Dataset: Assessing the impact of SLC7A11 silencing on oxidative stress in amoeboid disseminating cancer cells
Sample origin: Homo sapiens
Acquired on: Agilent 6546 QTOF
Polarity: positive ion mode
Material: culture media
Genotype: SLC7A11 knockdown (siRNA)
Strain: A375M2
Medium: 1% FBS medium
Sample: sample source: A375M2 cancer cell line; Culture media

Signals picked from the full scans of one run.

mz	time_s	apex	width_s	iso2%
567.177	536	6.5e3	4	-
197.415	536	6.0e3	4	-
698.948	536	5.6e3	9	-
141.065	537	3.7e4	8	-
529.215	537	3.7e4	6	20
765.328	537	3.4e4	5	11
545.185	537	3.3e4	6	-
809.291	537	3.1e4	5	15
101.070	537	2.3e4	7	-
633.003	537	2.0e4	8	-
179.116	537	2.0e4	7	-
311.106	537	2.0e4	8	-
155.080	537	1.9e4	7	-
494.988	537	1.7e4	9	-
327.083	537	1.5e4	8	-
743.127	537	1.5e4	6	-
654.984	537	1.4e4	8	-
162.049	537	1.4e4	7	-
110.059	537	1.4e4	8	-
267.063	537	1.3e4	8	-
443.053	537	1.3e4	8	-
1057.420	537	1.2e4	5	37
463.046	537	1.2e4	9	-
352.145	537	9.7e3	9	-
485.038	537	9.7e3	7	-
197.395	537	9.2e3	7	-
676.965	537	8.6e3	9	-
670.949	537	8.5e3	9	-
142.085	537	7.5e3	7	-
463.055	537	7.0e3	10	-
765.111	537	6.9e3	7	-
197.431	537	6.6e3	7	-
201.122	537	6.2e3	7	-
1029.218	537	6.2e3	6	-
127.122	537	6.1e3	7	-
100.075	537	5.9e3	11	-
621.170	537	5.7e3	6	-
501.004	538	1.3e4	10	-
128.069	538	1.1e4	8	-
507.020	538	6.6e3	9	-
349.065	539	8.7e3	10	-
457.201	539	7.4e3	4	-
193.093	539	6.0e3	4	-
171.111	540	1.3e4	4	-
308.192	540	5.6e3	6	-
180.070	541	3.6e4	11	-
102.925	541	2.5e4	7	-
198.939	541	1.5e4	15	26
218.938	541	9.4e3	10	-
123.078	541	9.1e3	6	-
119.015	541	9.0e3	8	-
246.933	541	8.4e3	8	-
374.903	541	7.7e3	14	-
109.942	541	6.7e3	7	-
140.949	541	6.5e3	9	-
215.083	541	6.1e3	10	-
298.164	541	5.6e3	5	-
236.898	542	3.5e4	7	-
176.970	542	3.1e4	8	-
116.940	542	2.4e4	7	-
428.826	542	1.6e4	10	-
180.928	542	1.4e4	8	15
298.868	542	1.3e4	7	-
199.052	542	1.2e4	6	-
245.057	542	1.2e4	5	-
117.930	542	1.1e4	7	-
239.965	542	8.3e3	9	-
450.806	542	6.9e3	8	-
302.890	542	6.7e3	6	-
136.930	542	5.8e3	15	-
258.880	542	5.8e3	11	-
164.984	543	1.9e4	5	-
223.140	543	1.2e4	7	-
218.888	543	7.8e3	14	-
149.007	543	6.0e3	4	-
120.080	544	3.0e4	27	-
295.093	545	6.1e3	10	-
244.152	545	5.6e3	8	-
395.920	546	3.1e4	9	-
339.084	546	2.1e4	9	-
401.937	546	1.7e4	8	-
331.085	546	1.2e4	7	-
143.995	546	1.0e4	10	-
323.106	546	8.9e3	9	-
205.095	546	6.3e3	10	-
279.116	546	5.8e3	9	-
122.044	547	3.7e4	11	-
506.071	547	3.0e4	7	-
538.977	547	2.3e4	8	-
512.088	547	2.2e4	6	-
523.007	547	2.0e4	6	-
128.001	547	1.9e4	9	-
385.971	547	1.9e4	7	-
677.185	547	1.9e4	15	20
343.985	547	1.8e4	8	-
683.144	547	1.7e4	5	-
544.992	547	1.7e4	7	-
242.915	547	1.5e4	17	-
682.034	547	1.5e4	6	-
496.111	547	1.5e4	6	34
100.027	547	1.3e4	11	-
365.967	547	1.3e4	8	-
134.096	547	1.2e4	7	-
677.127	547	1.1e4	6	-
577.898	547	1.1e4	7	-
295.126	547	1.1e4	10	-
112.006	547	1.1e4	9	-
112.977	547	9.9e3	8	-
555.914	547	9.9e3	7	-
287.083	547	9.7e3	7	-
714.938	547	8.3e3	7	-
661.150	547	7.9e3	5	-
704.012	547	7.0e3	7	-
599.878	547	6.9e3	7	-
736.919	547	6.8e3	7	-
560.958	547	6.7e3	7	-
572.992	547	6.5e3	6	-
440.859	547	6.2e3	23	-
732.014	547	6.0e3	5	-
253.539	547	6.0e3	6	-
655.132	547	5.8e3	5	-
344.042	547	5.8e3	5	-
671.109	547	5.7e3	5	-
331.073	548	3.5e4	6	18
100.010	548	2.5e4	8	-
341.996	548	2.5e4	8	-
120.989	548	2.4e4	9	-
501.031	548	2.3e4	6	-
490.095	548	2.2e4	6	21
253.061	548	1.8e4	6	-
204.001	548	1.5e4	6	-
182.019	548	1.5e4	8	-
265.101	548	1.4e4	6	-
363.978	548	1.4e4	8	-
452.148	548	1.1e4	6	-
566.975	548	1.1e4	8	-
407.953	548	9.2e3	7	-
571.882	548	6.3e3	9	-
303.060	548	5.7e3	7	-
281.091	548	5.7e3	6	-
329.061	549	1.7e4	7	-
127.065	549	1.7e4	9	-
363.990	549	1.1e4	8	-
202.923	549	1.1e4	23	-
516.128	549	9.2e3	6	-
367.084	549	9.2e3	7	-
681.168	549	8.2e3	5	-
490.108	549	6.9e3	7	-
708.053	549	5.9e3	5	-
249.155	550	3.9e4	12	-
472.153	550	3.2e4	6	20
631.187	550	2.1e4	5	-
686.070	550	1.3e4	7	-
124.060	550	1.1e4	9	-
494.139	550	8.8e3	5	-
167.058	550	7.4e3	13	-
653.165	550	7.2e3	5	-
142.014	550	7.1e3	10	-
669.134	550	6.9e3	6	-
504.123	550	6.6e3	8	-
192.031	550	5.6e3	10	-
719.981	550	5.6e3	10	-
664.092	551	2.1e4	10	-
363.160	551	1.1e4	9	-
845.095	551	7.5e3	5	-
428.163	551	6.9e3	6	-
702.038	551	6.4e3	11	-
390.157	552	2.6e4	5	-
323.120	552	8.8e3	10	-
102.090	552	7.2e3	8	-
510.112	552	5.8e3	11	-
794.249	553	1.2e4	8	-
527.047	553	9.7e3	10	-
718.979	553	9.2e3	10	-
507.046	553	8.7e3	9	-
827.155	554	3.0e4	6	13
105.044	554	2.9e4	7	-
651.192	554	2.8e4	5	10
345.074	554	2.6e4	6	-
635.224	554	2.6e4	6	16
106.064	554	2.6e4	7	-
108.055	554	2.5e4	6	-
146.059	554	2.3e4	10	-
121.064	554	2.1e4	6	-
103.053	554	1.7e4	9	-
118.064	554	1.7e4	9	-
193.093	554	1.5e4	5	-
143.080	554	1.3e4	6	-
543.015	554	1.2e4	10	-
391.078	554	1.2e4	5	-
174.021	554	1.1e4	9	-
957.310	554	1.1e4	5	-
849.132	554	1.1e4	7	28
133.051	554	1.1e4	8	-
558.982	554	1.0e4	7	-
137.058	554	9.8e3	7	-
117.056	554	9.3e3	9	-
208.095	554	8.4e3	7	-
374.913	554	8.1e3	7	-
233.126	554	8.0e3	6	-
865.102	554	7.7e3	6	-
657.207	554	7.5e3	6	-
1041.068	554	7.2e3	6	-
116.048	554	7.1e3	7	-
507.054	554	6.9e3	11	-
279.132	555	2.9e4	6	-
696.997	555	2.0e4	7	-
162.090	555	1.6e4	7	-
505.058	555	1.5e4	9	-
118.040	555	1.1e4	8	-
471.350	555	8.3e3	4	-
375.101	555	7.9e3	6	-
289.116	555	7.4e3	6	-
160.074	555	6.9e3	6	-
734.944	555	6.9e3	7	-
197.088	555	6.3e3	4	-
1041.059	555	6.2e3	8	-
167.059	555	5.9e3	8	-
289.173	556	3.6e4	5	-
243.168	556	2.7e4	5	-
422.138	556	1.2e4	7	-
372.173	556	9.1e3	11	-
457.262	556	8.2e3	11	-
202.105	556	7.0e3	4	-
229.153	556	6.0e3	7	-
305.111	557	8.6e3	10	-
181.096	557	6.3e3	9	-
259.106	557	5.8e3	11	-
139.025	558	1.0e4	8	-
227.137	558	7.8e3	6	-
145.068	558	7.6e3	8	-
273.142	558	5.7e3	4	-
347.050	559	2.9e4	5	-
395.920	559	2.6e4	7	-
281.078	559	2.3e4	5	-
331.072	559	1.9e4	5	-
401.937	559	1.6e4	7	-
512.089	559	1.5e4	5	-
242.915	559	1.4e4	7	-
341.996	559	1.4e4	6	-
538.977	559	1.4e4	6	-
468.125	559	1.3e4	6	-
523.005	559	1.3e4	6	-
385.970	559	1.1e4	6	-
124.060	559	9.9e3	7	-
501.031	559	9.5e3	5	-
490.094	559	8.3e3	4	-
204.001	559	7.3e3	5	-
253.061	559	6.7e3	6	-
363.991	559	6.7e3	5	-
265.101	559	6.7e3	6	-
329.061	559	6.6e3	5	-
353.067	560	3.9e4	5	-
309.102	560	2.1e4	4	-
518.105	560	1.4e4	5	-
363.978	560	1.1e4	7	-
143.995	560	1.1e4	6	-
544.992	560	1.1e4	5	-
144.038	560	1.0e4	7	-
566.975	560	8.7e3	5	-
682.035	560	7.9e3	5	-
677.127	560	7.7e3	4	-
577.898	560	7.2e3	6	-
496.109	560	7.2e3	4	-
407.953	560	7.1e3	5	-
124.042	560	6.9e3	4	-
555.917	560	6.6e3	7	-
212.038	560	6.1e3	20	-
316.209	562	2.1e4	5	-
140.949	562	6.5e3	13	-
176.970	563	2.7e4	15	-
114.090	563	2.5e4	11	-
406.169	564	2.4e4	6	-
425.210	564	8.7e3	6	-
591.052	564	8.3e3	5	-
187.095	565	3.5e4	6	-
243.085	565	2.7e4	5	-
558.982	565	1.4e4	9	-
117.930	565	6.7e3	8	-
564.999	565	5.6e3	10	-
543.014	566	1.5e4	11	-
322.134	566	1.4e4	8	-
407.184	566	1.3e4	8	-
341.111	566	8.5e3	6	-
566.841	566	6.4e3	64	-
118.064	567	2.5e4	7	-
696.998	567	2.0e4	10	-
121.064	567	1.4e4	9	-
118.040	567	1.3e4	7	-
117.056	567	1.1e4	9	-
391.078	567	1.0e4	8	-
507.049	567	9.2e3	9	-
233.127	567	9.2e3	9	-
300.153	567	8.7e3	10	-
345.075	568	4.1e4	9	-
827.154	568	3.4e4	6	13
105.044	568	2.7e4	8	-
289.174	568	2.7e4	5	-
146.059	568	2.4e4	9	-
279.131	568	1.9e4	8	-
162.090	568	1.8e4	9	-
657.208	568	1.6e4	8	-
375.100	568	1.2e4	8	-
133.051	568	1.0e4	8	-
865.100	568	8.7e3	8	-
137.058	568	8.6e3	8	-
718.972	568	8.6e3	11	-
1041.061	568	7.4e3	7	-
734.945	568	7.3e3	9	-
208.095	568	6.6e3	7	-
301.083	568	6.0e3	9	-
152.996	568	6.0e3	12	-
108.055	569	3.0e4	8	-
106.064	569	2.9e4	8	-
957.310	569	1.9e4	5	19
372.119	569	1.8e4	6	-
505.058	569	1.6e4	9	-
188.069	569	1.2e4	10	-
174.021	569	1.1e4	10	-
849.130	569	1.1e4	8	-
613.245	569	9.4e3	6	-
527.049	569	8.6e3	10	-
145.064	569	8.6e3	9	-
251.100	569	8.2e3	6	-
673.173	569	8.0e3	7	-
116.048	569	7.4e3	9	-
855.148	569	6.3e3	7	-
811.179	569	6.2e3	6	-
1171.218	569	5.8e3	5	-
763.160	570	1.7e4	6	-
130.158	570	1.7e4	5	-
593.212	570	1.6e4	5	-
696.533	570	1.6e4	5	-
893.316	570	1.3e4	5	-
291.093	570	9.4e3	6	-
244.094	570	7.7e3	7	-
987.750	570	6.0e3	5	-
367.063	570	5.9e3	8	-
571.221	571	1.8e4	5	-
829.321	571	1.7e4	5	-
857.319	571	1.6e4	5	-
290.100	571	1.1e4	5	-
195.111	571	8.0e3	11	-
609.178	571	8.0e3	5	-
197.378	571	7.2e3	6	-
785.135	571	7.0e3	5	-
115.086	571	6.8e3	9	-
108.080	571	6.4e3	8	-
851.302	571	5.7e3	4	-
124.075	572	3.5e4	7	-
215.137	572	3.5e4	8	-
141.065	572	3.1e4	7	-
303.069	572	2.4e4	5	-
155.080	572	2.2e4	8	-
699.165	572	1.9e4	6	-
479.022	572	1.7e4	7	-
507.226	572	1.7e4	6	25
144.100	572	1.5e4	7	-
179.116	572	1.5e4	7	-
101.070	572	1.4e4	7	-
113.070	572	1.4e4	8	-
311.106	572	1.4e4	8	-
545.185	572	1.4e4	6	-
765.327	572	1.3e4	4	-
809.292	572	1.2e4	4	-
128.069	572	1.0e4	10	-
787.311	572	9.6e3	4	-
441.064	572	9.5e3	6	-
197.362	572	9.3e3	6	-
615.195	572	9.0e3	6	-
453.206	572	8.6e3	4	-
619.169	572	8.5e3	6	-
443.053	572	8.0e3	8	-
267.063	572	7.6e3	6	-
152.069	572	7.0e3	8	-
795.132	572	6.5e3	4	-
654.981	572	6.1e3	6	-
197.428	572	6.0e3	6	-
555.175	573	3.6e4	5	-
825.296	573	3.2e4	5	-
583.174	573	2.7e4	5	-
110.059	573	2.1e4	7	-
561.191	573	2.1e4	6	-
731.137	573	1.8e4	5	-
815.308	573	1.5e4	4	-
797.299	573	1.5e4	5	-
539.198	573	1.4e4	6	-
633.003	573	1.1e4	7	-
841.264	573	1.0e4	5	-
819.280	573	1.0e4	4	-
494.988	573	9.6e3	7	-
327.084	573	7.7e3	8	-
721.143	573	7.6e3	5	-
753.115	573	7.5e3	5	-
162.049	573	6.3e3	5	-
247.109	574	3.6e4	6	-
169.096	574	3.2e4	7	-
139.085	574	2.8e4	5	-
202.051	574	2.0e4	6	-
199.106	574	2.0e4	6	-
